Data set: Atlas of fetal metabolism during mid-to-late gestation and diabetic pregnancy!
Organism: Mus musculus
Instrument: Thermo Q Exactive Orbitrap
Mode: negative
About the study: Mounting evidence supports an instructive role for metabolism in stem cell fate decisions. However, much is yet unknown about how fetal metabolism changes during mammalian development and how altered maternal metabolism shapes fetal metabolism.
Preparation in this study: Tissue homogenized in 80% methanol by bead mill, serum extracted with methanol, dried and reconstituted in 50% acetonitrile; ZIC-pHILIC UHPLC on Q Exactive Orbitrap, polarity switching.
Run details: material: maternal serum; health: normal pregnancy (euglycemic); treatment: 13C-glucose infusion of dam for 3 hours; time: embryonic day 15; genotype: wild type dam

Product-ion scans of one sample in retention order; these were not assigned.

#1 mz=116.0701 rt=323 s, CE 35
> 33 %: [116.070]
≤ 8 %: [59.984	60.992	73.028	74.023]

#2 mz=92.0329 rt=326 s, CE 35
> 33 %: [92.033]
≤ 8 %: [67.026	73.010	74.022	75.989	90.017]

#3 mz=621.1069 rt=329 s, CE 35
> 33 %: [199.036]
≤ 8 %: [62.963	421.062]

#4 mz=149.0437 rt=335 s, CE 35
> 33 %: [80.964	88.039	106.979	108.019	122.036	137.182]

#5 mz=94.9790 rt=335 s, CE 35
> 33 %: [76.968	94.979]

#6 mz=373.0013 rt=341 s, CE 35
> 33 %: [199.036]
8–33 %: [62.963]
≤ 8 %: [80.973	129.018	198.952]

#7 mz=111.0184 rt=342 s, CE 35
> 33 %: [67.029	83.012	111.018]
8–33 %: [82.119]

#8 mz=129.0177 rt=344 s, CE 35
> 33 %: [57.033	58.992	67.017	68.994]
8–33 %: [85.028	129.017]
≤ 8 %: [55.017	71.012	83.012]

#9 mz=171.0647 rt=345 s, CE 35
> 33 %: [154.946]
8–33 %: [101.070	111.055	127.050	155.045]
≤ 8 %: [58.028	59.012	70.028	71.012	76.968	83.012	87.055	96.008	99.007	102.955	111.007	113.034	114.018	127.111	129.055	129.065	129.091	131.045	154.898	155.033	155.946]

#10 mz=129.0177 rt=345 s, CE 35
> 33 %: [88.039]
≤ 8 %: [59.012	70.028	87.043	89.042	102.018]

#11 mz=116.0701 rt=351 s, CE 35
> 33 %: [116.070]
≤ 8 %: [51.967	60.992	66.077	68.029	72.044	72.968	73.028	98.023	101.901]

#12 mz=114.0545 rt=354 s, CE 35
> 33 %: [114.054]
≤ 8 %: [66.033	71.012	86.023	112.039]

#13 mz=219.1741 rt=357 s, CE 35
> 33 %: [219.174]
≤ 8 %: [219.080	219.116	219.138	219.220	219.259]

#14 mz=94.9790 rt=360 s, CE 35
> 33 %: [76.968	94.979]

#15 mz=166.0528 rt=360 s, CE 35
> 33 %: [79.956	166.053]
≤ 8 %: [68.994	80.964]

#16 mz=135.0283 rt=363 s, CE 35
> 33 %: [75.007	135.028]
8–33 %: [72.992	117.018]
≤ 8 %: [59.012	71.012	76.011	89.023]

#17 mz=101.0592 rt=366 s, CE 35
> 33 %: [56.994	60.992	101.059]
≤ 8 %: [71.012	73.028	99.041]

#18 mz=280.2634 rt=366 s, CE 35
> 33 %: [58.028	280.262]
8–33 %: [61.987	124.006	218.995	273.164]
≤ 8 %: [70.951	139.873	150.008	155.008	163.100	197.781]

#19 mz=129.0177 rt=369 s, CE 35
> 33 %: [58.992	67.017	68.994]
8–33 %: [57.033	85.028	129.018]
≤ 8 %: [65.904	71.012	83.012]

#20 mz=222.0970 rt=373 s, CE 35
> 33 %: [60.992	73.028	101.023]
8–33 %: [59.012	59.984	71.012	130.049]
≤ 8 %: [57.033	83.012	87.007	166.052]

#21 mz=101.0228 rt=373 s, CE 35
> 33 %: [56.994	60.992]
≤ 8 %: [57.033	59.012	71.012	73.028	99.041	101.023]

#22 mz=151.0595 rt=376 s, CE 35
> 33 %: [71.012	72.016	78.957	80.964	88.039	90.026	122.036]
8–33 %: [56.049	60.016	89.023	108.917]

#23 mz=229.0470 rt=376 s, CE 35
> 33 %: [62.963	199.036	229.048]
8–33 %: [188.938]
≤ 8 %: [74.023	80.051	93.965	96.968	141.090	188.186	217.778]

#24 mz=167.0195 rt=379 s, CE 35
> 33 %: [124.014	167.019]
8–33 %: [96.019]
≤ 8 %: [68.994	69.008	79.956	97.003	142.024]

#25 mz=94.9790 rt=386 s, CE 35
> 33 %: [76.968	94.979]

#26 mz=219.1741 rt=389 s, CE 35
> 33 %: [219.174]
≤ 8 %: [60.992	80.915	149.000]

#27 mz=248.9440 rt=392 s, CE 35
> 33 %: [167.019]
8–33 %: [80.915]
≤ 8 %: [124.014]

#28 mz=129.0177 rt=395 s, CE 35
> 33 %: [58.992	67.017	68.994	85.028]
8–33 %: [57.033	129.017]
≤ 8 %: [71.012	83.012	85.048	99.007]

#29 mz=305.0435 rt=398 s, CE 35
> 33 %: [94.923	143.045]
8–33 %: [74.023	92.926	128.034	160.006	210.087]
≤ 8 %: [80.915	99.055	101.070	141.065	162.102	164.167	166.053	166.097	167.044	167.081	172.843	179.045	196.064]

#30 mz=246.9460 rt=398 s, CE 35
> 33 %: [167.020]
8–33 %: [78.917]
≤ 8 %: [124.014	159.112	166.053	196.064]
